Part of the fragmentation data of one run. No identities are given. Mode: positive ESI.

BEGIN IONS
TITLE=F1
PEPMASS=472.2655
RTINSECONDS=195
89.060 76
283.167 56
321.002 59
343.858 58
344.833 63
354.403 73
357.135 63
409.499 83
428.042 56
452.525 66
454.548 58
469.256 100
469.763 81
470.251 71
END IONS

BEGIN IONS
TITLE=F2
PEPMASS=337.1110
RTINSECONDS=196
86.100 3
138.095 4
147.046 4
160.060 4
204.915 4
224.136 4
228.059 3
239.967 4
257.134 5
278.015 3
303.142 19
322.823 4
335.183 4
337.112 100
END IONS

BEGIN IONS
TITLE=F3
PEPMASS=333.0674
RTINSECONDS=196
149.062 8
217.055 8
241.101 8
245.046 9
257.128 8
283.114 19
290.048 8
301.038 12
301.123 22
303.136 14
317.033 10
318.042 65
319.043 9
333.066 100
END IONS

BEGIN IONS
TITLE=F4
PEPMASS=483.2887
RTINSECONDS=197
89.060 100
90.065 20
133.090 85
144.080 39
166.093 41
177.119 29
187.110 25
188.109 98
243.161 16
254.152 21
318.887 15
369.212 17
423.068 17
438.308 17
END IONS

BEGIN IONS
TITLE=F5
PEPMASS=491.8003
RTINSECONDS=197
89.060 51
120.068 42
124.078 32
136.080 53
144.078 44
169.127 34
173.132 37
229.166 100
374.250 56
437.253 41
459.129 40
462.107 37
476.836 34
482.829 37
END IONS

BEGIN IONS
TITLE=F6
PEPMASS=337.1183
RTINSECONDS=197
86.096 31
137.103 27
156.099 28
157.059 63
210.113 51
215.123 34
243.160 43
257.135 100
277.101 31
285.132 55
286.130 36
294.172 54
295.087 27
303.143 55
END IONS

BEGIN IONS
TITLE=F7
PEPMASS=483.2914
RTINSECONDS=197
89.062 30
133.088 49
144.077 17
155.104 18
166.092 17
188.106 12
189.120 11
210.119 11
232.132 12
438.310 25
462.270 11
466.304 15
481.237 100
481.321 16
END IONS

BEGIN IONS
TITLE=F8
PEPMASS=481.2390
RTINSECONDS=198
133.090 16
159.095 8
159.117 9
191.111 6
211.151 7
276.159 7
331.153 7
364.666 7
390.732 8
405.203 7
436.019 7
438.304 15
466.312 7
481.240 100
END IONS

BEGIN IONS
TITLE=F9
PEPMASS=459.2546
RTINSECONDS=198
86.098 51
115.075 18
137.064 100
138.065 21
156.111 26
179.066 17
205.098 16
234.040 16
264.169 34
281.194 51
282.192 20
327.217 16
350.107 15
396.936 16
END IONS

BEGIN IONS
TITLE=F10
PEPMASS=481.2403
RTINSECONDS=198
89.063 4
126.024 5
127.025 6
144.078 5
177.117 5
188.108 8
254.150 4
265.173 4
278.036 4
286.952 4
337.262 5
387.820 4
429.244 4
481.238 100
END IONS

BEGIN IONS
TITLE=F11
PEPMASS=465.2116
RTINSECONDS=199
150.060 10
217.081 12
234.146 10
254.948 11
285.170 15
310.099 11
343.171 12
344.187 29
347.047 10
399.855 14
421.925 12
433.197 12
449.042 13
465.211 100
END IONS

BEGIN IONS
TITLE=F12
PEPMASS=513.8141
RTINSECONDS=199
89.063 63
133.071 34
133.088 100
134.094 34
144.082 38
185.093 38
188.107 34
276.162 40
306.164 34
406.667 42
413.111 40
503.343 50
505.303 66
506.853 37
END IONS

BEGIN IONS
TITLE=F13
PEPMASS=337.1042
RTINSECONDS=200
80.951 59
169.026 50
203.136 48
206.089 56
236.143 67
239.954 46
265.018 44
294.339 46
295.204 72
327.659 46
328.047 63
331.220 100
335.098 44
335.183 59
END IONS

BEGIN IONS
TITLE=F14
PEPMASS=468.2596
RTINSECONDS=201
141.995 11
190.964 11
211.130 27
224.125 10
269.146 14
270.148 14
285.165 48
286.148 10
343.177 16
344.179 66
345.182 10
409.888 14
466.244 31
468.258 100
END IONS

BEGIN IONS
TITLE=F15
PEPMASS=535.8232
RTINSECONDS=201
133.087 91
155.108 55
173.995 51
256.128 64
276.163 67
355.960 69
427.219 72
453.114 58
465.462 75
486.986 54
495.021 54
527.309 79
527.804 100
533.339 57
END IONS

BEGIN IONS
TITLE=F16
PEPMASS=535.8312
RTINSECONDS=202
89.060 59
89.081 42
168.118 42
196.093 41
301.086 50
357.243 40
362.168 45
392.713 48
395.221 46
401.443 69
521.301 41
527.827 65
533.735 62
535.830 100
END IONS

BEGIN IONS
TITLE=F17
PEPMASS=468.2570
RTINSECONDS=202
86.099 29
211.131 19
212.134 12
243.122 14
270.142 12
285.164 57
329.165 16
343.172 24
344.179 100
345.187 71
416.095 12
439.207 12
466.229 14
468.254 73
END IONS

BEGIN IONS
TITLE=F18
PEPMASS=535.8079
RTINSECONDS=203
89.060 100
90.065 62
133.089 63
149.892 96
154.934 62
247.962 67
311.194 65
316.069 67
326.100 62
327.170 63
333.116 62
411.228 73
411.422 62
464.110 71
END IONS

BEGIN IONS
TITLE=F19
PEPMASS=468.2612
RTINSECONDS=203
139.063 11
140.054 11
166.088 13
223.126 13
271.186 13
278.191 13
285.171 50
343.174 16
344.181 100
345.188 17
346.178 13
393.112 14
423.408 14
466.245 13
END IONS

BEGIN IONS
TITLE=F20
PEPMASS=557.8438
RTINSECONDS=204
133.089 67
145.086 36
166.093 35
177.111 82
210.123 100
232.131 48
255.164 41
285.025 42
331.229 38
407.391 52
441.313 37
494.151 36
507.787 38
549.323 43
END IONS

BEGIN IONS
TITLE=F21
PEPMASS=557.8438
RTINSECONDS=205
89.061 56
133.090 100
189.132 32
201.133 34
208.127 32
221.158 37
245.945 34
298.176 52
354.058 39
380.950 48
474.415 36
481.916 34
485.302 33
549.338 56
END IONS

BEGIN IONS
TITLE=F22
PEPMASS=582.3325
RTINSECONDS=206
89.058 9
120.040 7
133.092 9
144.081 6
287.100 7
349.164 7
504.986 6
525.924 6
531.551 7
571.340 8
579.282 8
579.827 8
579.866 7
582.338 100
END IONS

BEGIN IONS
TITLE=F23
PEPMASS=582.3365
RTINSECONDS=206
133.088 4
232.137 6
254.155 3
320.195 3
383.220 3
417.427 3
571.850 9
572.858 4
579.327 7
579.779 3
579.848 11
580.360 4
580.401 3
582.336 100
END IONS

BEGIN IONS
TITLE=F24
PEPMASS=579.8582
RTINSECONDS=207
89.059 100
177.122 42
238.150 42
276.164 44
347.788 59
354.066 47
360.050 47
463.554 43
508.151 52
513.354 43
569.374 42
571.351 88
571.846 85
575.632 70
END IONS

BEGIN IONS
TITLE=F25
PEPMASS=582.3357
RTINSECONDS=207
133.087 9
177.116 20
243.160 5
333.164 6
373.665 5
381.735 6
533.334 5
536.517 7
571.342 6
572.872 5
579.334 6
579.858 6
580.317 5
582.335 100
END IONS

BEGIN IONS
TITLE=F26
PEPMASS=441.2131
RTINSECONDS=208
117.035 3
145.032 9
177.059 100
178.062 19
248.134 4
265.160 44
266.165 8
267.165 5
289.926 2
291.148 5
324.688 2
328.894 2
422.130 2
441.210 35
END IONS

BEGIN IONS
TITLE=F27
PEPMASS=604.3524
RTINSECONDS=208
89.062 6
133.086 6
177.010 4
207.030 4
263.161 4
320.191 4
371.045 4
399.729 4
601.351 10
601.789 6
601.848 6
601.876 9
602.389 5
604.348 100
END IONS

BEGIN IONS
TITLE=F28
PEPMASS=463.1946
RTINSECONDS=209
125.060 3
198.894 4
206.058 3
277.068 3
321.989 4
356.940 4
358.677 3
359.975 3
381.194 5
386.114 6
406.216 4
458.059 3
461.096 4
463.194 100
END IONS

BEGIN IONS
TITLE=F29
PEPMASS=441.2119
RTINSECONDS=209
133.086 4
145.032 12
146.036 4
149.065 5
177.059 100
178.061 7
248.141 5
265.161 44
266.162 8
291.143 8
357.088 3
378.816 3
389.150 3
441.207 33
END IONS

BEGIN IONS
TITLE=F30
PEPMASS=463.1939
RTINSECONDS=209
150.061 9
255.115 7
263.070 10
292.097 9
313.004 7
328.088 8
336.043 8
358.086 8
378.223 8
384.940 7
387.021 10
392.010 8
403.150 8
463.191 100
END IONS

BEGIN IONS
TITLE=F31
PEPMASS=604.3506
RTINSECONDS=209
89.059 17
137.059 6
150.981 6
177.117 20
221.138 7
287.146 6
349.381 6
404.932 7
412.018 6
451.235 8
494.909 7
593.365 9
602.377 9
604.348 100
END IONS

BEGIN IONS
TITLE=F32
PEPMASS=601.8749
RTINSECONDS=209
80.056 27
89.061 68
124.081 36
131.076 31
133.089 81
168.109 24
177.118 68
199.131 100
213.139 25
347.108 26
359.166 25
404.289 27
462.207 27
601.873 72
END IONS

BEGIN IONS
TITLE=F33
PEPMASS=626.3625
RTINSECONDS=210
133.086 4
243.950 5
276.162 5
331.956 4
342.320 4
615.377 5
615.879 4
623.046 40
623.353 15
623.884 21
624.054 14
624.351 5
624.394 8
626.364 100
END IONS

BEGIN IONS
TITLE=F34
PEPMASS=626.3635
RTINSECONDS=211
116.079 7
133.089 9
234.144 9
243.167 7
484.238 7
541.029 16
623.043 83
623.358 12
623.852 8
623.900 10
624.045 19
624.395 10
624.810 7
626.365 100
END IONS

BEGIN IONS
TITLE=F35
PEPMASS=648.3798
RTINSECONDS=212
89.062 6
177.115 5
221.140 3
254.147 5
308.924 3
337.112 6
503.939 4
630.243 3
637.829 3
645.902 20
646.049 4
646.403 20
646.810 5
648.378 100
END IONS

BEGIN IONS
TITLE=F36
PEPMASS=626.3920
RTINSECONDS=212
80.056 16
89.062 87
124.084 16
133.088 45
155.105 14
177.117 61
221.145 17
263.951 16
329.968 16
542.029 16
622.046 14
623.049 100
623.362 17
624.047 43
END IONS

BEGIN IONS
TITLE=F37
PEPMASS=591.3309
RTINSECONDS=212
164.078 9
225.159 6
266.142 8
283.155 8
297.175 6
320.117 7
343.174 100
344.177 46
386.136 5
399.311 5
467.251 8
521.642 5
589.310 8
591.337 65
END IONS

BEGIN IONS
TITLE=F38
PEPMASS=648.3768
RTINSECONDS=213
133.087 6
177.120 9
197.114 5
229.158 8
253.126 6
298.186 7
337.112 14
552.113 7
637.391 8
638.376 7
645.340 12
645.879 11
646.852 7
648.377 100
END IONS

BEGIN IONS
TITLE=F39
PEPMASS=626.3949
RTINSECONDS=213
124.085 16
133.089 36
177.113 30
246.943 11
288.937 10
331.966 10
482.108 10
512.274 10
541.009 17
541.160 13
594.291 12
622.042 17
623.046 100
624.044 42
END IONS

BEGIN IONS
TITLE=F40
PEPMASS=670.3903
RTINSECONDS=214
133.087 5
145.105 5
204.092 6
346.207 6
357.200 5
468.844 6
602.607 6
619.308 6
659.409 10
667.217 7
667.380 19
667.912 15
668.411 7
670.391 100
END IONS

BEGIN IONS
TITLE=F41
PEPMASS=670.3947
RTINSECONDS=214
89.062 16
221.146 9
303.136 10
381.158 11
412.928 9
623.056 10
661.432 9
665.369 9
667.388 9
667.878 9
667.919 9
668.349 16
668.420 12
670.396 100
END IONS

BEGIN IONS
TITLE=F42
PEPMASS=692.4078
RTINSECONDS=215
89.064 7
133.090 7
144.086 8
177.120 6
201.126 6
244.081 4
474.197 5
600.843 5
681.417 4
682.413 6
689.390 14
689.932 19
690.408 7
692.402 100
END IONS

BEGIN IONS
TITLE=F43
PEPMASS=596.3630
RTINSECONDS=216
166.093 4
211.128 6
285.165 11
343.174 35
344.178 67
345.186 41
346.188 9
468.262 9
469.262 10
470.271 17
471.276 9
593.345 100
594.348 47
596.365 20
END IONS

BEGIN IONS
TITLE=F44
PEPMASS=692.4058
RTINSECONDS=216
89.060 100
177.120 25
192.970 26
199.132 28
223.168 29
254.158 37
290.078 24
390.830 29
479.275 23
573.298 23
591.992 23
681.395 28
689.919 48
690.420 52
END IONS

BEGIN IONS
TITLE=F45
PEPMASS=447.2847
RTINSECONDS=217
89.062 10
102.069 9
111.074 5
133.089 23
155.104 5
159.126 4
177.113 4
206.130 4
221.140 4
304.159 3
351.056 3
407.069 5
427.216 4
447.282 100
END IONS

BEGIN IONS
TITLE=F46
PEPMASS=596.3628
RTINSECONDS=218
164.073 8
166.089 9
285.164 22
343.171 47
344.179 100
345.186 80
346.192 18
468.257 14
469.266 17
470.275 64
471.279 20
593.341 97
594.345 36
596.364 31
END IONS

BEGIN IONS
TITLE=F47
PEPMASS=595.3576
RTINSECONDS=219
180.107 5
211.131 6
285.165 11
343.171 59
344.177 100
345.183 44
346.190 12
468.258 13
469.268 7
470.272 36
471.281 6
592.329 42
593.341 71
595.358 61
END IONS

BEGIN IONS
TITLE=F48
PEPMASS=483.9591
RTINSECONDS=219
89.062 54
133.088 100
144.081 25
155.105 18
166.091 28
177.111 40
188.108 15
199.127 15
221.142 42
410.132 12
464.286 17
481.267 13
481.940 19
482.265 16
END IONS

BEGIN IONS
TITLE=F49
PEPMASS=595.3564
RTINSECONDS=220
164.073 5
284.155 5
285.166 12
343.170 67
344.177 100
345.185 49
346.185 9
468.264 10
469.267 6
470.272 32
471.273 10
592.328 42
593.338 54
595.358 47
END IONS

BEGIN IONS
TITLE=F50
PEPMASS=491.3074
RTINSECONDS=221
80.055 30
89.059 92
102.069 19
124.081 47
132.077 15
133.087 100
155.103 30
177.115 39
199.127 14
221.145 14
265.173 18
284.952 15
319.118 12
433.356 14
END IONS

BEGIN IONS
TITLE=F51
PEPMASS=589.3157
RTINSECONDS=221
164.074 4
211.127 5
283.149 2
343.170 100
344.175 19
464.227 2
466.242 4
467.243 2
468.255 2
587.293 2
589.308 23
END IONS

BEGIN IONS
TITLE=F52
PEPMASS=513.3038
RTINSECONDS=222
80.056 27
89.060 100
111.071 19
124.082 23
133.086 69
146.098 21
168.110 25
175.101 16
177.113 33
210.120 20
221.138 24
283.182 18
511.285 20
511.621 26
END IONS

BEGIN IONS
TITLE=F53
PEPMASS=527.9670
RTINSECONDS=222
89.061 16
124.086 9
133.086 13
144.084 10
210.119 11
249.123 6
251.085 6
262.124 8
276.154 6
389.172 6
519.632 8
525.957 60
526.296 54
527.964 100
END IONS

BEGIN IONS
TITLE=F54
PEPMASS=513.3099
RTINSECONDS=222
89.061 100
133.088 82
144.079 47
146.093 35
155.099 29
166.091 36
177.114 65
188.102 23
199.126 32
210.121 30
221.146 27
237.142 15
276.157 15
511.278 24
END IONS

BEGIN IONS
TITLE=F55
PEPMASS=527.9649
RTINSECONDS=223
89.059 72
102.067 27
124.084 20
133.088 61
144.079 23
155.096 20
166.092 23
177.115 45
188.104 35
254.144 28
508.252 20
525.957 47
526.294 22
527.963 100
END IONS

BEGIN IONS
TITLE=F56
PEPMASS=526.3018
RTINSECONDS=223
89.060 84
102.066 20
117.094 34
133.088 100
166.094 47
168.108 48
177.113 69
178.117 22
188.105 39
195.089 20
199.128 27
210.120 45
254.150 24
518.631 20
END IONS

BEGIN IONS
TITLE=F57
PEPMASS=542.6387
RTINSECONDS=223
89.059 14
117.090 4
144.076 5
147.047 5
177.113 6
232.135 8
276.155 6
508.897 4
525.274 6
536.262 5
539.279 4
540.633 31
540.973 19
542.641 100
END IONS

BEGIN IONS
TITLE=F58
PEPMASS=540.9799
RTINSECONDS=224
87.042 76
89.059 53
117.098 40
133.085 100
166.092 84
177.113 90
181.098 43
188.101 69
196.063 62
254.145 57
276.155 41
287.147 45
323.841 77
451.668 51
END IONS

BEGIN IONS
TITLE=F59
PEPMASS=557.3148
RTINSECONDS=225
89.059 20
124.083 9
133.087 20
147.041 9
155.103 10
166.091 9
177.108 18
188.109 8
210.116 17
221.117 7
221.140 19
555.311 34
555.637 15
557.313 100
END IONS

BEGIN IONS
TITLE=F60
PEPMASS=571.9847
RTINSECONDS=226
89.060 9
102.068 5
133.086 17
144.080 21
177.111 16
188.100 6
232.135 7
249.094 6
254.143 7
275.153 7
527.225 5
569.981 29
570.318 49
571.983 100
END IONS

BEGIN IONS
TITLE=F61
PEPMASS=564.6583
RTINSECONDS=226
89.059 100
102.069 18
133.086 57
144.077 33
155.100 37
177.092 27
177.113 68
188.106 24
195.765 22
199.122 24
232.120 21
265.157 23
276.155 18
375.200 18
END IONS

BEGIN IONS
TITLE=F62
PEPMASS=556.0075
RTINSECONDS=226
89.057 68
102.068 36
133.088 100
144.078 26
146.094 22
155.099 39
166.091 24
168.105 24
177.112 94
188.104 20
210.115 42
212.142 22
518.318 19
554.253 31
END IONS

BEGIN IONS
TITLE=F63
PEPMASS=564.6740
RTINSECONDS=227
89.059 80
102.069 15
124.081 17
133.086 100
146.091 11
155.101 36
164.106 10
177.113 72
178.114 10
199.126 18
210.116 15
221.141 30
265.165 9
309.193 10
END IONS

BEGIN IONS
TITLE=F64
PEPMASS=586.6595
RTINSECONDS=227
89.061 6
133.089 5
164.072 10
166.094 4
309.173 4
343.166 100
344.169 11
464.212 5
465.226 6
579.338 5
579.702 5
584.648 14
584.987 18
586.660 54
END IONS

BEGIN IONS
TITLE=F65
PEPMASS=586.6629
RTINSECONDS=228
89.060 16
102.066 6
133.086 8
164.074 9
177.113 14
211.124 6
221.136 9
239.159 6
343.164 100
344.171 14
464.219 6
584.650 8
584.995 8
586.663 32
END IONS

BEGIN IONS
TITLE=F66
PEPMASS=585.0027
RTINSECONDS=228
89.059 76
124.083 13
133.086 86
144.077 29
146.095 20
155.099 21
177.109 29
188.107 15
210.119 15
221.135 23
232.130 16
254.142 27
343.165 100
344.169 17
END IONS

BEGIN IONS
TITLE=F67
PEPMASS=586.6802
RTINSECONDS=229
89.059 18
133.085 20
146.094 7
155.100 9
166.089 10
177.113 19
199.123 7
210.115 11
221.143 6
232.127 12
254.145 7
343.164 100
344.168 22
464.208 7
END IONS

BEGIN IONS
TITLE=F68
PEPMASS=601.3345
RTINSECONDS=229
89.058 52
133.084 47
144.075 11
166.091 18
177.110 17
178.115 10
188.103 15
221.116 9
232.126 10
262.113 10
298.169 10
599.331 32
599.669 39
601.330 100
END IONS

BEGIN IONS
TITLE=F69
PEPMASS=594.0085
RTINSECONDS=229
87.042 10
89.059 39
102.068 15
124.079 10
133.084 50
166.090 14
177.113 23
221.139 19
232.127 12
343.165 100
344.169 52
345.173 12
591.311 39
592.309 14
END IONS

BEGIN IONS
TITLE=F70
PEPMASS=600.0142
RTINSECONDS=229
89.059 43
124.082 16
133.085 100
146.090 16
166.094 40
177.112 49
188.102 36
199.122 26
221.134 38
232.125 47
254.142 17
276.155 29
323.848 15
342.197 16
END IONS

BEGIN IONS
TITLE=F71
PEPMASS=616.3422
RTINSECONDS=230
89.058 14
133.083 12
166.089 7
188.099 8
210.115 9
221.141 6
246.918 6
276.158 7
393.972 7
609.348 7
613.998 15
614.350 20
614.668 15
616.342 100
END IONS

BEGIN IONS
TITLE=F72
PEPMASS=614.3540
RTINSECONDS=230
80.053 37
89.059 60
102.070 24
133.089 66
166.090 47
177.114 100
199.125 36
232.130 27
251.075 36
353.199 31
428.425 25
479.016 25
609.010 25
612.694 44
END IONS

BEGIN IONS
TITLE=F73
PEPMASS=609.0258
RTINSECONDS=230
87.041 11
89.058 75
90.061 14
102.069 25
133.085 93
144.077 11
155.098 39
177.110 100
190.119 11
199.123 25
210.117 16
221.136 53
243.149 19
276.152 12
END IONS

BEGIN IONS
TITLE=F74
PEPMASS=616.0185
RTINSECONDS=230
80.052 15
89.058 51
102.066 20
133.085 100
155.100 13
166.090 59
177.112 43
210.118 13
221.137 21
232.128 21
243.937 18
301.840 15
614.195 15
614.341 34
END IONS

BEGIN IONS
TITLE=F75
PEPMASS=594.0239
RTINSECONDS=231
89.058 45
102.067 8
124.080 12
133.085 34
177.111 19
199.124 7
211.124 9
243.153 9
343.162 100
344.168 56
345.169 15
468.243 9
591.309 38
592.311 22
END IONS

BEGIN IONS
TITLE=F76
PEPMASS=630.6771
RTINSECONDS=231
89.059 31
91.059 9
133.085 23
166.090 10
177.110 12
221.139 17
285.016 9
298.165 10
387.192 13
599.399 8
627.366 11
628.682 25
629.020 65
630.682 100
END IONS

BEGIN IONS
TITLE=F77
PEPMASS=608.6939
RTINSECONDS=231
80.052 21
87.042 20
89.058 100
102.067 16
124.079 16
133.084 69
134.089 11
146.092 24
155.099 14
177.111 83
199.120 19
221.136 38
243.147 11
265.159 17
END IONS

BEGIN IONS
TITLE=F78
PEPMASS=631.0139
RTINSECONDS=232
89.058 100
124.080 29
133.085 77
144.074 25
146.093 37
166.088 29
177.108 45
221.137 44
243.152 17
254.141 27
628.670 23
629.010 36
629.349 24
631.011 75
END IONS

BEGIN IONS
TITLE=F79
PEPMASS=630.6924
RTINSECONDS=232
87.039 16
89.058 59
133.083 100
146.093 22
166.085 39
177.105 50
199.124 23
205.114 17
210.109 30
214.113 16
232.123 28
254.137 17
324.174 16
628.212 25
END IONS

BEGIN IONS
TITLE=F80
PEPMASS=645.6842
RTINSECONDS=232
89.057 36
124.077 9
133.083 46
144.075 12
155.094 10
166.087 17
177.110 30
188.101 11
232.126 17
243.134 9
643.343 22
643.681 36
643.990 14
645.677 100
END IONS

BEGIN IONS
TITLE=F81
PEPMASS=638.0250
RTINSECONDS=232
89.057 100
102.064 18
124.079 17
133.082 74
155.097 37
166.087 14
168.107 15
177.109 46
199.121 27
221.134 54
222.130 12
243.150 11
265.160 21
638.017 12
END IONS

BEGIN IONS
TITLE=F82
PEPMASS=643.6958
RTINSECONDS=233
89.057 100
111.072 20
117.089 25
124.077 30
133.084 47
155.097 23
168.104 19
177.108 50
188.101 24
190.122 19
210.113 52
221.139 34
232.127 32
441.230 20
END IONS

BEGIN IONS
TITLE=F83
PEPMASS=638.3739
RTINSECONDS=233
80.053 8
89.057 65
102.067 13
124.079 23
133.083 100
146.095 13
155.095 20
177.109 68
190.116 10
199.120 16
221.137 30
243.142 9
265.159 19
309.172 9
END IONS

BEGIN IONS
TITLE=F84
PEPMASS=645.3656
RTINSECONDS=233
87.042 25
89.057 100
102.064 15
133.084 48
155.099 17
166.089 13
168.109 15
177.109 45
210.110 13
211.118 17
221.136 25
232.127 14
265.155 15
643.672 15
END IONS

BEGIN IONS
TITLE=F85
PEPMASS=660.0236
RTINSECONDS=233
89.057 27
117.088 10
133.084 36
146.056 13
166.088 21
177.112 27
188.103 18
221.127 10
254.138 12
287.166 13
651.050 11
658.019 24
658.361 41
660.021 100
END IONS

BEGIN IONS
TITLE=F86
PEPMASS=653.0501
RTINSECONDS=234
87.042 23
89.057 60
102.066 16
124.078 25
133.083 100
146.094 14
155.098 18
164.098 13
177.108 81
188.104 14
199.123 32
221.134 46
243.146 13
265.159 32
END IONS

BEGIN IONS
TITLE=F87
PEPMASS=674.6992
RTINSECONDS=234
89.057 15
133.083 14
144.072 10
177.121 9
232.131 7
243.146 11
277.095 8
343.151 10
554.236 8
665.349 8
672.352 10
672.695 9
673.039 22
674.702 100
END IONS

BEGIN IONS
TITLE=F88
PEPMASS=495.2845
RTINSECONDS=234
80.055 23
89.058 100
102.063 15
124.078 38
133.084 74
144.075 24
146.090 38
166.086 16
168.104 23
177.109 48
199.124 14
210.116 16
219.122 17
245.126 14
END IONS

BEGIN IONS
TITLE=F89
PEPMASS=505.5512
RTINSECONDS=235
80.054 19
89.058 99
102.066 20
124.079 47
133.084 100
144.075 30
146.093 33
166.088 29
177.110 50
188.100 49
199.078 17
207.048 18
221.133 22
437.226 22
END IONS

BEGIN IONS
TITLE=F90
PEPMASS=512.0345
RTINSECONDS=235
80.053 20
89.058 100
102.066 21
124.077 15
133.084 96
144.074 19
155.098 16
177.110 30
232.124 21
265.151 12
277.090 16
309.189 20
510.519 15
512.031 17
END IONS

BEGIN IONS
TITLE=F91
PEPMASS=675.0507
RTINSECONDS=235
89.057 68
133.083 100
134.089 21
144.076 19
177.109 89
188.101 25
199.131 28
210.116 66
221.139 46
232.128 22
252.137 19
283.169 27
673.044 36
673.381 28
END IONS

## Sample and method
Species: Homo sapiens
Mass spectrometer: impact
Preparation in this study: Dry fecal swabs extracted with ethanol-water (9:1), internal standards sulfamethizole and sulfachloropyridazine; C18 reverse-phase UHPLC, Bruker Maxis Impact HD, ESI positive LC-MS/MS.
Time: day 6
Method: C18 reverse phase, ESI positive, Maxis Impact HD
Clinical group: healthy
Extract: ethanol-water (9:1)
Material: feces
Data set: Malawi Legume Study
Tags: Stool, metabolomics
